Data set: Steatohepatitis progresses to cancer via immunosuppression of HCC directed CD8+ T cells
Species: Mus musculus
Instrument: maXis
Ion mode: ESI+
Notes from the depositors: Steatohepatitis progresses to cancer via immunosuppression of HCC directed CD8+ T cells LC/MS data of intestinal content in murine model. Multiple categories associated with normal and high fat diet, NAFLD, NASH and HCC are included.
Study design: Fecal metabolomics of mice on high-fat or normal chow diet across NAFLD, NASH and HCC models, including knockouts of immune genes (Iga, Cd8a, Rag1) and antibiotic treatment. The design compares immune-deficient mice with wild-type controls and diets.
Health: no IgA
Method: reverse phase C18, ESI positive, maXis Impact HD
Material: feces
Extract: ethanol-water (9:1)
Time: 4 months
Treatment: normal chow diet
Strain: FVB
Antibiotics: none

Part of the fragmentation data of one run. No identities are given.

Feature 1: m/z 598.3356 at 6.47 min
146.0609,12  162.0549,37  185.1335,3  190.0498,23  191.0537,3  208.0605,100  209.0643,9  245.1573,3  355.2620,24  356.2674,6  357.2728,3  373.2763,3  562.3185,3  595.3621,4  596.4053,2

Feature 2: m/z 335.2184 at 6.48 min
109.1015,5  112.0874,5  118.0667,5  150.0895,5  151.0770,18  172.1031,6  209.0779,9  218.1514,6  226.1488,6  243.1767,6  250.1397,6  252.1252,7  271.1470,5  274.1715,5  277.1789,7  289.1133,5  289.7501,5  307.1398,5  313.2325,5  333.1635,18  333.2045,30  335.2193,100

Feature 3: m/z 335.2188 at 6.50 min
137.0517,6  143.0643,6  151.0738,36  170.0976,7  187.0511,6  191.0771,7  192.0633,9  202.1156,8  209.1908,6  217.2109,11  226.0857,6  228.1458,11  243.1518,7  264.1359,11  273.1336,10  291.2290,6  316.1961,6  317.1784,7  319.2126,8  333.1627,9  333.1989,38  335.2158,100

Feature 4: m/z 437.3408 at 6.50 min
109.1015,17  119.0853,14  123.1178,15  133.1009,27  135.1154,19  147.1172,25  159.1148,31  161.1317,25  173.1323,23  187.1437,22  205.1582,15  207.1776,13  210.1348,14  217.1614,14  217.1882,15  245.1942,14  297.2455,20  419.3261,20  421.3124,15  435.2531,15  435.3307,17  437.3383,100

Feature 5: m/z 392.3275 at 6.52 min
149.0973,4  214.1250,3  254.2056,4  309.2604,5  319.3110,47  320.3142,7  322.2933,3  326.2619,3  337.2516,4  346.3227,15  346.3733,3  347.3140,4  348.3394,6  355.2623,4  356.2680,3  357.2934,5  372.2649,9  373.2752,9  390.1892,4  390.2997,10  390.3597,4  392.3264,100

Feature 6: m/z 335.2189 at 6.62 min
106.0673,5  137.0943,5  145.0988,6  151.0665,5  167.1080,6  200.0969,5  202.1088,6  217.1261,5  232.0921,5  241.1953,5  249.0820,5  259.1357,6  273.2307,6  291.2406,8  292.1671,5  301.6900,6  304.1296,5  305.1737,11  306.1765,13  313.1838,10  333.2046,6  335.2165,100

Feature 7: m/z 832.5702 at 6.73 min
243.2314,2  299.2582,100  300.2610,21  301.2644,2  437.1927,12  438.1937,4  440.2762,77  441.2813,15  442.2808,2  443.3122,3

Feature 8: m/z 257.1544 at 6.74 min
79.0533,6  81.0729,11  93.0676,9  109.1000,11  130.0453,6  159.1144,6  164.0814,8  170.0778,10  177.0851,15  184.0929,13  191.1021,10  216.1257,12  225.1325,53  233.1300,33  234.1394,100  235.1474,6  236.1185,6  237.1432,14  243.1435,15  246.0025,7  246.1469,37  255.1516,16

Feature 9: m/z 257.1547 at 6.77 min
93.0719,8  109.0996,14  156.0643,8  170.0828,18  171.0841,17  175.0383,8  177.0812,10  189.0955,11  197.0928,11  198.1130,15  207.1207,9  216.1297,11  217.0737,11  221.0678,13  225.1347,97  233.1382,13  234.1399,100  235.1397,18  237.1427,25  243.1436,18  245.8471,9  246.1480,56

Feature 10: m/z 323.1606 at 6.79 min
120.0451,13  124.1184,17  139.0546,27  151.1714,14  157.0251,14  161.1352,31  167.1090,14  170.0851,19  173.0936,14  209.1854,20  213.0962,19  217.0746,40  222.1032,22  231.1080,29  257.1034,35  259.0872,20  266.1101,27  277.0923,27  288.1309,25  321.2643,29  321.2905,29  323.1569,100

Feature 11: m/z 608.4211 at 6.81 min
147.1191,12  247.1689,12  339.2699,15  357.2774,100  358.2805,41  395.2263,19  412.2747,12  413.2358,36  414.2382,16  429.2362,15  430.2352,12  431.2473,68  432.2485,18  447.2419,29  449.2577,64  467.2539,20  591.3233,11  599.4116,17  605.3593,16  605.4935,11  606.3956,13  608.4186,95

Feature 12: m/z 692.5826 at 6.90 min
252.2703,5  264.2708,4  282.2791,87  283.2825,13  300.2408,3  300.2899,100  301.2915,19  302.2970,4  357.2823,4  689.4332,2
